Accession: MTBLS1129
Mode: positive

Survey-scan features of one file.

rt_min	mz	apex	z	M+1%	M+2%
3.14	273.166	2.0e4	1	12	-
3.14	696.435	3.4e3	1	33	-
3.15	229.139	1.3e4	1	13	-
3.15	713.421	7.2e3	-	-	-
3.15	545.004	4.5e3	2	78	-
3.15	726.342	3.4e3	3	113	-
3.15	357.213	3.3e3	-	-	-
3.15	607.918	8.8e3	-	-	-
3.15	608.117	7.1e3	-	-	-
3.15	299.149	6.3e3	2	34	-
3.15	545.253	5.3e3	-	-	-
3.15	608.319	5.2e3	-	-	-
3.15	607.716	5.1e3	-	-	-
3.15	465.212	3.4e3	1	44	-
3.15	715.030	3.3e3	-	-	-
3.15	301.069	3.0e3	-	-	-
3.16	622.522	2.0e4	-	-	-
3.16	622.726	1.2e4	-	-	-
3.16	518.442	1.1e4	3	151	-
3.16	217.107	6.6e3	-	-	-
3.16	786.891	4.7e3	2	50	-
3.16	260.185	4.4e3	-	-	-
3.16	759.394	3.6e3	2	106	-
3.16	786.637	3.5e3	2	116	-
3.16	173.079	3.4e3	-	-	-
3.16	624.670	3.0e3	3	106	-
3.16	629.130	2.9e3	-	-	-
3.16	368.216	2.8e3	-	-	-
3.16	622.528	2.1e4	-	-	-
3.16	777.403	1.9e4	2	58	-
3.16	777.655	1.7e4	-	-	-
3.16	518.940	1.1e4	-	-	-
3.16	777.153	1.1e4	1	53	-
3.16	840.443	9.8e3	1	44	13
3.16	383.167	8.1e3	1	24	-
3.16	439.700	7.8e3	2	46	-
3.16	629.917	4.3e3	-	-	-
3.16	629.717	4.2e3	-	-	-
3.16	274.965	3.7e3	-	-	-
3.16	298.040	3.7e3	-	-	-
3.16	629.516	3.6e3	-	-	-
3.16	521.020	3.0e3	-	-	-
3.17	272.936	1.0e4	-	-	-
3.17	394.196	6.9e3	-	-	-
3.17	528.491	3.8e3	-	-	-
3.17	528.691	3.2e3	-	-	-
3.17	552.630	3.0e3	3	63	-
3.17	293.470	2.9e3	3	53	-
3.17	236.999	3.5e3	-	-	-
3.17	483.973	3.3e3	-	-	-
3.17	484.121	3.0e3	-	-	-
3.18	564.468	1.0e4	3	71	-
3.18	677.356	6.6e3	-	-	-
3.18	677.159	6.3e3	-	-	-
3.18	564.301	5.3e3	-	-	-
3.18	677.558	4.1e3	-	-	-
3.18	676.956	3.7e3	-	-	-
3.18	564.965	3.2e3	-	-	-
3.18	241.105	3.0e3	-	-	-
3.19	564.634	9.5e3	-	-	-
3.19	729.046	4.2e3	3	126	-
3.19	282.903	4.2e3	-	-	-
3.19	729.549	3.0e3	-	-	-
3.20	600.322	7.1e3	3	115	-
3.20	241.995	2.9e3	-	-	-
3.20	581.324	8.2e3	2	61	-
3.20	729.214	4.7e3	-	-	-
3.20	256.954	3.8e3	-	-	-
3.21	188.070	3.3e3	-	-	-
3.21	257.979	9.0e3	-	-	-
3.21	534.792	5.8e3	2	39	-
3.21	534.538	5.0e3	2	83	-
3.21	494.248	3.2e3	2	52	-
3.22	271.114	5.3e3	-	-	-
3.22	682.853	4.8e3	2	48	-
3.22	682.601	3.5e3	2	128	-
3.22	118.121	7.3e3	-	-	-
3.22	271.117	5.4e3	-	-	-
3.22	585.019	4.6e3	3	99	-
3.22	282.907	4.2e3	-	-	-
3.23	581.643	1.1e4	3	112	-
3.23	601.519	3.6e3	-	-	-
3.23	272.933	1.0e4	-	-	-
3.23	485.851	5.7e3	-	-	-
3.23	981.007	4.3e3	2	108	-
3.24	576.322	7.3e3	2	44	-
3.24	486.049	5.9e3	-	-	-
3.24	576.070	5.7e3	2	90	-
3.24	654.340	5.0e3	3	127	-
3.24	607.319	4.9e3	2	51	-
3.24	669.829	4.8e3	3	109	-
3.24	607.066	4.0e3	2	99	-
3.24	574.283	3.2e3	-	-	-
3.24	145.002	2.8e3	-	-	-
3.24	506.173	9.7e3	1	22	12
3.24	466.266	7.4e3	2	61	-
3.24	669.997	6.3e3	3	63	-
3.24	486.057	5.1e3	-	-	-
3.24	803.793	4.6e3	-	-	-
3.24	574.431	4.0e3	-	-	-
3.24	803.993	3.9e3	-	-	-
3.24	803.590	3.8e3	-	-	-
3.24	574.570	3.3e3	-	-	-
3.24	804.192	2.9e3	-	-	-
3.25	482.230	4.1e3	2	29	-
3.25	257.975	8.0e3	-	-	-
3.25	481.980	4.3e3	2	68	-
3.25	282.903	4.2e3	-	-	-
3.25	389.024	3.1e3	-	-	-
3.26	450.040	2.0e4	1	16	9
3.26	215.049	1.9e4	-	-	-
3.26	472.020	1.1e4	1	18	-
3.26	367.041	6.9e3	1	18	-
3.26	411.004	6.0e3	1	18	-
3.26	595.963	3.0e3	-	-	-
3.26	174.126	3.0e3	-	-	-
3.26	487.987	2.9e3	-	-	-
3.26	464.025	2.8e3	-	-	-
3.26	622.346	3.4e3	2	69	-
3.26	197.038	2.9e3	-	-	-
3.26	446.013	2.9e3	-	-	-
3.27	259.203	1.3e4	-	-	-
3.28	676.351	2.9e3	2	76	-
3.28	774.146	3.1e3	2	55	-
3.28	676.602	2.8e3	2	53	-
3.29	553.782	1.6e4	2	40	-
3.29	553.531	1.4e4	2	83	-
3.29	279.219	1.0e4	2	43	-
3.29	737.703	8.3e3	3	115	-
3.29	557.431	4.9e3	1	37	-
3.29	167.549	3.6e3	-	-	-
3.29	774.394	3.4e3	-	-	-
3.30	203.063	9.4e3	-	-	-
3.30	730.362	6.5e3	3	106	-
3.30	256.168	4.1e3	-	-	-
3.30	299.109	2.2e4	1	12	-
3.30	845.438	5.8e3	-	-	-
3.30	744.393	5.7e3	2	55	-
3.30	539.290	5.3e3	-	-	-
3.30	845.039	4.6e3	-	-	-
3.30	704.366	4.4e3	3	102	-
3.30	845.639	4.4e3	-	-	-
3.30	315.077	4.2e3	-	-	-
3.30	548.024	4.0e3	2	90	-
3.30	534.285	3.7e3	-	-	-
3.30	638.015	3.6e3	3	113	-
3.31	538.788	1.7e4	-	-	-
3.31	538.537	1.5e4	2	70	-
3.31	845.238	7.1e3	-	-	-
3.31	548.275	5.6e3	-	-	-
3.31	704.539	5.1e3	-	-	-
3.31	576.317	3.7e3	-	-	-
3.31	744.135	3.1e3	2	142	-
3.31	406.652	3.0e3	-	-	-
3.31	584.818	8.1e3	2	38	-
3.31	118.122	6.8e3	-	-	-
3.31	584.568	6.0e3	2	96	-
3.31	688.705	3.4e3	3	117	-
3.31	576.643	3.1e3	3	60	-
3.31	556.546	2.9e3	-	-	-
3.32	651.341	5.0e3	-	-	-
3.32	651.743	7.0e3	-	-	-
3.32	732.590	3.6e3	2	79	-
3.32	814.166	3.3e3	2	72	-
3.32	652.145	2.9e3	-	-	-
3.33	185.114	1.8e4	-	-	-
3.33	651.539	7.6e3	-	-	-
3.33	369.146	4.9e3	-	-	-
3.33	651.941	4.9e3	-	-	-
3.33	543.118	3.8e3	3	67	-
3.33	814.418	3.8e3	-	-	-
3.33	870.012	3.1e3	-	-	-
3.33	869.814	3.0e3	-	-	-
3.33	772.407	2.9e3	-	-	-
3.33	765.074	1.6e4	3	143	-
3.33	574.806	1.3e4	-	-	-
3.33	766.069	6.7e3	-	-	-
3.33	583.482	6.4e3	-	-	-
3.33	583.794	5.8e3	-	-	-
3.33	939.845	5.5e3	-	-	-
3.33	699.776	5.0e3	-	-	-
3.33	247.086	4.5e3	-	-	-
3.33	584.043	3.8e3	-	-	-
3.33	772.725	3.1e3	3	82	-
3.33	583.146	3.1e3	-	-	-
3.34	765.068	1.6e4	3	143	-
3.34	665.022	1.5e4	3	108	-
3.34	846.068	8.9e3	-	-	-
3.34	499.271	8.0e3	2	33	-
3.34	499.019	7.6e3	2	65	-
3.34	583.314	6.3e3	3	80	-
3.34	846.271	6.1e3	-	-	-
3.34	552.547	5.4e3	2	39	-
3.34	552.297	4.9e3	-	-	-
3.34	699.973	4.4e3	-	-	-
3.34	777.720	3.6e3	3	141	-
3.34	736.729	3.1e3	-	-	-
3.34	736.057	3.1e3	-	-	-
3.34	700.177	3.0e3	-	-	-
3.34	769.246	1.3e4	-	-	-
